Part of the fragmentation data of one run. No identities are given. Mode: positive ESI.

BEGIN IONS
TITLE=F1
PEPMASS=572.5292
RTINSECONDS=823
100.985 37
101.061 38
112.054 44
131.002 38
146.971 39
188.010 36
364.949 46
389.003 63
389.917 46
393.951 34
394.942 42
398.465 33
411.917 49
416.854 39
423.009 34
423.848 51
424.859 39
430.875 36
433.909 35
435.872 45
436.500 47
437.344 44
439.825 33
443.417 39
449.853 34
472.520 55
473.233 37
474.397 34
496.336 46
509.989 41
527.005 100
527.099 66
530.999 35
538.136 34
542.998 40
545.999 39
END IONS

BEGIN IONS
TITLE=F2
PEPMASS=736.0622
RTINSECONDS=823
115.036 12
149.012 11
193.993 8
286.950 8
307.004 13
327.362 11
354.933 14
377.027 11
377.921 7
382.907 8
394.124 13
405.824 13
427.892 9
452.353 14
474.293 9
482.479 12
514.483 18
519.460 8
537.003 15
557.819 8
560.738 9
564.567 9
593.601 11
602.853 10
605.032 11
606.803 8
622.039 14
623.035 9
624.872 10
640.797 12
641.176 8
644.012 100
645.006 17
646.016 15
651.364 9
654.615 8
END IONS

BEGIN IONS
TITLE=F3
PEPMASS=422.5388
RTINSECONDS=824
95.015 34
100.988 43
110.070 32
124.959 35
131.001 100
131.029 45
149.013 59
167.020 41
182.944 31
184.985 47
187.985 40
234.995 31
237.936 36
239.875 33
266.858 34
269.965 34
284.994 41
291.959 36
293.936 35
303.933 35
309.975 34
312.951 32
313.202 34
318.003 34
323.139 33
324.918 42
327.995 30
331.212 38
331.319 32
340.205 36
340.415 31
352.794 38
354.899 34
356.418 35
364.426 31
375.205 31
END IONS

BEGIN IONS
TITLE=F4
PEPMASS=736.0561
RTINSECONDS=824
114.900 11
115.033 17
184.162 8
254.024 9
296.970 7
305.898 11
332.409 10
397.013 10
415.038 14
430.297 13
432.936 7
434.919 7
457.343 9
468.867 9
487.676 8
507.039 6
513.271 9
524.018 10
524.783 9
542.350 8
562.538 11
573.991 11
579.701 11
590.819 6
591.225 8
591.733 8
620.745 9
622.024 16
622.107 7
633.823 8
644.011 100
644.082 10
644.487 7
644.916 7
645.020 23
662.020 7
END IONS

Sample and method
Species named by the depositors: Homo sapiens
Mass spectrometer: maXis
Study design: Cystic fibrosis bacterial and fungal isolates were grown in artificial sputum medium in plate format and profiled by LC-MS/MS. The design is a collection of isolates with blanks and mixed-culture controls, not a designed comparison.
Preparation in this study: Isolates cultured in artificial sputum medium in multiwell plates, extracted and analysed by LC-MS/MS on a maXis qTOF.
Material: culture
Medium: artificial sputum medium
Project: CF Strains ASM Media
